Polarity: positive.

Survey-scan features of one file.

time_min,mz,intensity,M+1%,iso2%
2.55,598.011,5.8e3,119,-
2.55,560.255,5.2e3,68,-
2.55,821.400,4.3e3,-,-
2.55,623.827,3.7e3,70,-
2.55,471.217,3.3e3,-,-
2.56,374.206,8.9e3,45,-
2.56,667.325,5.7e3,52,-
2.56,365.154,4.7e3,-,-
2.56,130.158,4.4e3,-,-
2.56,667.571,3.9e3,-,-
2.56,344.227,1.7e4,-,-
2.56,384.237,3.9e3,48,-
2.57,272.933,7.3e3,-,-
2.57,347.213,4.8e3,67,-
2.57,236.070,4.4e3,-,-
2.57,436.840,4.2e3,-,-
2.58,547.759,7.4e3,63,-
2.58,559.808,6.6e3,-,-
2.58,118.122,6.2e3,-,-
2.58,463.912,4.4e3,61,-
2.58,491.749,8.6e3,47,-
2.58,386.749,8.3e3,40,-
2.58,332.660,6.4e3,53,-
2.58,358.209,4.4e3,37,-
2.58,271.174,3.6e3,-,-
2.59,559.355,1.1e4,-,-
2.59,332.655,6.1e3,55,-
2.59,424.910,4.5e3,66,-
2.59,590.342,4.1e3,70,-
2.59,565.101,3.9e3,-,-
2.59,565.300,3.6e3,-,-
2.59,472.278,3.3e3,-,-
2.59,583.278,1.6e4,54,-
2.59,246.170,9.0e3,-,-
2.59,416.891,6.4e3,67,-
2.59,461.268,5.6e3,-,-
2.60,246.167,8.2e3,-,-
2.60,345.200,6.7e3,53,-
2.60,554.284,6.5e3,70,-
2.60,401.835,5.5e3,-,-
2.60,407.901,4.4e3,88,-
2.60,494.276,1.5e4,-,-
2.60,494.029,1.2e4,69,-
2.60,715.643,7.7e3,-,-
2.60,621.828,7.6e3,-,-
2.60,456.238,6.0e3,-,-
2.60,257.975,4.8e3,-,-
2.60,218.977,4.0e3,-,-
2.60,658.362,3.5e3,117,-
2.60,430.746,3.4e3,-,-
2.61,827.749,1.9e4,-,-
2.61,828.754,1.8e4,-,-
2.61,993.704,1.6e4,-,-
2.61,834.417,1.6e4,54,-
2.61,993.498,1.6e4,-,-
2.61,993.302,1.2e4,37,-
2.61,993.902,1.2e4,-,-
2.61,715.355,1.1e4,-,-
2.61,834.249,1.1e4,143,-
2.61,834.754,1.0e4,-,-
2.61,710.647,1.0e4,-,-
2.61,621.073,9.6e3,-,-
2.61,715.499,9.6e3,-,-
2.61,715.213,8.6e3,-,-
2.61,994.100,7.9e3,-,-
2.61,460.838,7.9e3,-,-
2.61,621.818,7.4e3,-,-
2.61,541.753,7.2e3,90,-
2.61,394.744,5.4e3,50,-
2.61,378.220,5.3e3,44,-
2.61,993.098,5.2e3,-,-
2.61,834.079,4.4e3,-,-
2.61,695.073,4.2e3,-,-
2.61,840.732,4.1e3,-,-
2.61,694.929,4.0e3,-,-
2.61,840.901,3.8e3,-,-
2.61,715.071,3.7e3,-,-
2.61,619.065,3.4e3,-,-
2.61,671.780,1.2e4,68,-
2.61,834.745,9.9e3,-,-
2.61,542.002,8.8e3,39,-
2.61,663.788,7.0e3,-,-
2.61,715.783,5.3e3,-,-
2.61,452.728,4.3e3,-,-
2.61,621.950,4.2e3,-,-
2.61,488.226,4.2e3,52,-
2.61,835.079,4.2e3,-,-
2.61,443.530,3.9e3,-,-
2.61,690.752,3.8e3,-,-
2.61,336.395,3.8e3,-,-
2.61,831.912,3.8e3,77,-
2.61,435.536,3.6e3,-,-
2.61,722.333,3.2e3,-,-
2.62,397.887,1.1e4,99,-
2.62,433.733,9.4e3,63,-
2.62,312.661,5.9e3,-,-
2.62,512.903,4.6e3,145,-
2.62,312.908,3.7e3,-,-
2.62,456.764,3.7e3,56,-
2.62,590.257,1.8e4,-,-
2.62,416.542,1.7e4,62,-
2.62,323.820,1.6e4,48,-
2.62,538.755,9.9e3,57,-
2.62,485.223,7.7e3,55,-
2.62,608.312,6.9e3,54,-
2.62,624.310,6.3e3,59,-
2.62,422.735,6.2e3,46,-
2.62,389.727,5.8e3,52,-
2.62,682.377,5.5e3,55,-
2.62,677.018,5.1e3,117,-
2.62,616.315,4.3e3,62,-
2.62,406.817,4.0e3,-,-
2.62,513.498,3.1e3,-,-
2.63,535.749,1.9e4,49,-
2.63,442.591,1.5e4,70,-
2.63,527.765,1.1e4,-,-
2.63,508.018,8.7e3,51,-
2.63,314.604,8.7e3,-,-
2.63,508.262,8.2e3,-,-
2.63,450.589,8.0e3,56,-
2.63,499.289,6.2e3,-,-
2.63,702.391,4.9e3,49,-
2.63,476.778,4.2e3,-,-
2.63,584.319,4.0e3,65,-
2.63,575.338,1.6e4,75,-
2.63,587.589,8.9e3,-,-
2.63,587.342,8.4e3,-,-
2.63,370.674,6.6e3,42,-
2.63,470.272,6.6e3,-,-
2.63,586.329,6.1e3,63,-
2.63,512.258,6.1e3,64,-
2.63,470.071,6.0e3,-,-
2.63,597.321,5.0e3,53,-
2.63,475.988,3.8e3,-,-
2.63,566.979,3.5e3,86,-
2.64,254.138,1.5e4,14,-
2.64,332.182,1.1e4,-,-
2.64,496.757,8.3e3,65,-
2.64,425.486,8.2e3,42,-
2.64,744.373,5.8e3,72,-
2.64,733.841,5.6e3,69,-
2.64,496.920,3.8e3,140,-
2.64,201.090,3.2e3,-,-
2.64,520.323,1.9e4,26,-
2.64,352.676,1.4e4,35,-
2.64,724.360,9.1e3,64,-
2.64,736.387,8.6e3,85,-
2.64,758.369,7.6e3,79,-
2.64,425.737,7.0e3,-,-
2.64,147.077,6.6e3,-,-
2.64,477.249,5.6e3,-,-
2.64,747.389,5.4e3,74,-
2.64,755.364,4.9e3,94,-
2.64,344.690,4.8e3,-,-
2.64,407.239,4.4e3,-,-
2.64,757.335,4.2e3,75,-
2.64,495.891,4.0e3,-,-
2.64,419.244,3.9e3,-,-
2.64,419.755,3.7e3,-,-
2.64,539.490,3.6e3,-,-
2.64,327.522,3.2e3,-,-
2.65,308.186,1.4e4,34,-
2.65,392.203,8.1e3,-,-
2.65,190.089,7.0e3,-,-
2.65,518.306,6.5e3,33,-
2.65,494.777,4.3e3,-,-
2.65,615.361,4.0e3,-,-
2.65,420.247,3.2e3,-,-
2.65,762.398,3.2e3,-,-
2.65,473.474,7.8e3,-,-
2.65,414.193,6.8e3,-,-
2.65,538.943,6.3e3,-,-
2.65,273.951,6.0e3,-,-
2.65,630.953,5.2e3,97,-
2.65,276.463,4.5e3,-,-
2.66,391.946,8.7e3,46,-
2.66,473.720,8.6e3,33,-
2.66,522.262,6.8e3,79,-
2.66,494.285,6.6e3,-,-
2.66,603.313,4.4e3,61,-
2.66,325.206,4.2e3,51,-
2.66,594.107,3.9e3,-,-
2.66,177.137,3.8e3,-,-
2.66,409.182,3.5e3,-,-
2.67,371.227,1.3e4,19,-
2.67,386.873,7.7e3,-,-
2.67,479.600,6.4e3,-,-
2.67,257.979,4.9e3,-,-
2.67,706.224,4.3e3,-,-
2.67,593.907,4.2e3,-,-
2.67,823.770,3.6e3,-,-
2.67,456.729,3.1e3,-,-
2.67,469.251,8.7e3,60,-
2.67,239.966,6.7e3,-,-
2.67,519.768,6.1e3,-,-
2.67,273.955,5.6e3,-,-
2.67,218.974,4.3e3,-,-
2.67,512.211,3.7e3,88,-
2.67,706.367,3.2e3,-,-
2.68,118.064,5.4e3,-,-
2.68,600.303,3.8e3,-,-
2.68,687.319,8.8e3,75,-
2.68,392.730,4.0e3,-,-
2.68,471.200,3.5e3,-,-
2.68,397.479,3.4e3,-,-
2.69,272.186,1.7e4,-,-
2.69,537.615,1.7e4,80,-
2.69,589.269,9.5e3,58,-
2.69,418.203,9.5e3,-,-
2.69,433.190,8.2e3,70,-
2.69,568.915,7.7e3,78,-
2.69,426.937,7.5e3,48,-
2.69,833.891,7.4e3,89,-
2.69,413.459,7.3e3,69,-
2.69,628.835,6.6e3,67,-
2.69,377.144,6.6e3,-,-
2.69,564.255,6.2e3,-,-
2.69,550.938,6.0e3,40,-
2.69,498.288,5.0e3,-,-
2.69,551.608,4.9e3,-,-
2.69,336.192,4.1e3,-,-
2.69,498.040,3.6e3,-,-
2.69,467.254,3.6e3,-,-
2.69,399.126,3.5e3,-,-
2.69,398.232,3.2e3,-,-
2.69,683.020,1.5e4,112,-
2.69,672.351,1.4e4,68,-
2.69,446.237,7.6e3,43,-
2.69,413.707,7.6e3,-,-
2.69,578.311,7.4e3,-,-
2.69,413.453,6.4e3,79,-
2.69,834.389,5.7e3,-,-
2.69,522.003,4.6e3,84,-
2.69,167.548,4.5e3,-,-
2.69,728.893,4.4e3,88,-
2.69,531.605,4.2e3,78,-
2.69,409.722,4.0e3,-,-
2.69,825.903,3.8e3,85,-
2.69,563.591,3.4e3,93,-
2.70,215.125,7.8e3,-,-
2.70,615.344,7.0e3,-,-
2.70,427.187,6.8e3,-,-
2.70,640.003,6.0e3,103,-
2.70,273.951,5.7e3,-,-
2.70,480.504,5.7e3,-,-
2.70,387.158,5.5e3,-,-
2.70,580.290,3.9e3,67,-
2.70,486.279,3.7e3,-,-
2.70,373.842,1.1e4,51,-
2.70,575.303,9.8e3,93,-
2.70,480.256,6.9e3,-,-
2.70,345.185,6.6e3,-,-
2.70,759.180,4.7e3,-,-
2.70,777.885,3.8e3,-,-
2.70,560.762,3.7e3,62,-
2.70,549.631,3.6e3,96,-
2.71,147.091,1.3e4,14,-
2.71,758.967,5.9e3,-,-
2.71,758.768,4.7e3,-,-
2.71,330.204,4.5e3,-,-
2.71,393.758,4.1e3,-,-
2.71,360.739,3.7e3,-,-
2.71,118.121,5.5e3,-,-
2.71,236.070,3.7e3,-,-
2.72,126.994,4.0e3,-,-
2.72,681.673,1.5e4,111,-
2.72,377.179,1.2e4,57,-
2.72,430.264,1.2e4,38,-
2.72,512.258,8.4e3,-,-
2.72,465.920,7.6e3,73,-
2.72,520.996,6.4e3,52,-
2.72,565.265,5.9e3,-,-
2.72,521.244,5.9e3,36,-
2.72,698.372,5.1e3,81,-
2.72,364.181,4.8e3,-,-
2.72,471.756,4.5e3,-,-
2.72,691.557,3.6e3,130,-
2.72,573.804,3.3e3,-,-
2.72,628.334,3.2e3,101,-
2.73,551.629,1.4e4,82,-
2.73,723.852,6.2e3,-,-
2.73,723.615,5.5e3,39,-
2.73,414.223,5.5e3,-,-
2.73,579.495,5.3e3,-,-
2.73,413.974,5.2e3,47,-
2.73,416.993,4.2e3,-,-
2.73,471.503,3.7e3,63,-
2.73,416.741,3.2e3,-,-
2.73,505.932,1.3e4,77,-
2.73,622.798,1.2e4,56,-
2.73,407.526,7.1e3,-,-
2.73,579.287,5.0e3,-,-
2.73,396.209,4.6e3,-,-
2.73,423.467,3.6e3,-,-
2.74,591.808,1.3e4,63,-
2.74,426.964,9.9e3,-,-
2.74,490.778,4.2e3,-,-
2.74,495.261,3.3e3,-,-
2.74,568.944,9.9e3,76,-
2.74,427.214,9.8e3,-,-
2.74,833.941,8.5e3,92,-
2.74,670.845,8.4e3,71,-
2.74,460.213,7.5e3,52,-
2.74,415.771,3.5e3,-,-
2.74,400.585,3.5e3,-,-
2.74,701.334,3.3e3,58,-
2.75,538.535,8.2e3,74,-
2.75,456.682,4.2e3,-,-
2.75,588.271,4.1e3,53,-
2.75,548.293,3.9e3,-,-
2.75,465.249,9.8e3,51,-
2.75,538.784,8.8e3,34,-
2.75,415.255,8.3e3,-,-
2.75,263.138,7.5e3,-,-
2.75,548.287,4.7e3,-,-
2.75,405.500,3.2e3,-,-
2.76,514.803,1.2e4,63,-
2.76,300.199,1.1e4,33,-
2.76,681.330,8.3e3,78,-
2.76,441.180,5.6e3,-,-
2.76,378.165,3.9e3,-,-
2.76,467.214,3.6e3,-,-
2.76,366.198,3.2e3,-,-
2.76,525.868,5.5e3,-,-
2.76,360.235,4.7e3,-,-
2.76,536.798,3.4e3,-,-
2.77,596.646,8.7e3,92,-
2.77,343.129,8.1e3,-,-
2.77,356.683,6.7e3,-,-
2.77,519.306,5.8e3,73,-
2.77,526.065,5.2e3,-,-
2.77,403.255,4.2e3,-,-
2.77,501.613,3.1e3,-,-
2.78,680.358,1.6e4,-,-
2.78,502.263,1.5e4,70,-
2.78,397.428,1.3e4,-,-
2.78,593.328,1.0e4,-,-
2.78,389.733,7.7e3,36,-
2.78,446.259,7.5e3,39,-
2.78,545.291,5.1e3,-,-
2.78,525.668,4.7e3,-,-
2.78,752.890,4.2e3,-,-
2.78,511.298,3.5e3,58,-
2.78,837.407,3.4e3,-,-
2.78,255.942,1.2e4,-,-
2.78,544.626,1.1e4,99,-
2.78,663.884,6.4e3,94,-
2.78,389.982,5.0e3,-,-
2.78,816.431,4.1e3,57,-
2.78,670.306,3.6e3,-,-
2.78,441.783,3.3e3,61,-
2.79,442.927,1.6e4,75,-
2.79,443.259,1.2e4,-,-
2.79,495.768,3.7e3,77,-
2.79,882.565,3.5e3,-,-
2.79,455.581,3.3e3,132,-
2.79,615.299,1.0e4,66,-
2.79,727.821,8.5e3,82,-
2.79,257.979,4.8e3,-,-
2.79,372.676,4.6e3,-,-
2.79,420.761,3.6e3,46,-
2.79,726.694,3.5e3,66,-
2.79,498.202,3.2e3,83,-
2.80,542.286,5.1e3,49,-
2.80,245.135,4.4e3,-,-
2.80,476.230,3.7e3,68,-
2.80,501.287,1.0e4,53,-
2.80,509.768,6.2e3,46,-
2.80,231.907,5.6e3,-,-
2.80,236.070,3.6e3,-,-
2.80,447.597,3.3e3,103,-
2.80,522.634,3.2e3,-,-
2.81,462.255,1.4e4,-,-
2.81,422.733,6.5e3,-,-
2.81,525.780,6.2e3,36,-
2.81,525.531,6.2e3,-,-
2.81,700.700,5.1e3,-,-
2.81,250.605,4.2e3,-,-
2.81,618.126,3.8e3,113,-
2.81,537.939,6.4e3,-,-
2.81,529.968,6.4e3,-,-
2.81,215.092,5.2e3,-,-
2.81,529.627,4.1e3,148,-
2.81,741.544,3.4e3,-,-
2.82,771.424,4.8e3,-,-
2.82,618.297,4.5e3,-,-
2.82,741.746,3.4e3,-,-
2.82,530.109,3.3e3,-,-
2.82,375.167,6.9e3,-,-
2.82,405.688,6.4e3,-,-
2.83,463.273,3.6e3,-,-
2.83,493.275,7.3e3,-,-
2.83,384.195,7.1e3,-,-
2.83,561.328,4.1e3,43,-
2.84,511.593,1.5e4,77,-
2.84,481.260,1.4e4,-,-
2.84,529.330,1.3e4,-,-
2.84,721.276,1.2e4,70,-
2.84,383.945,8.9e3,-,-
2.84,682.863,7.8e3,44,-
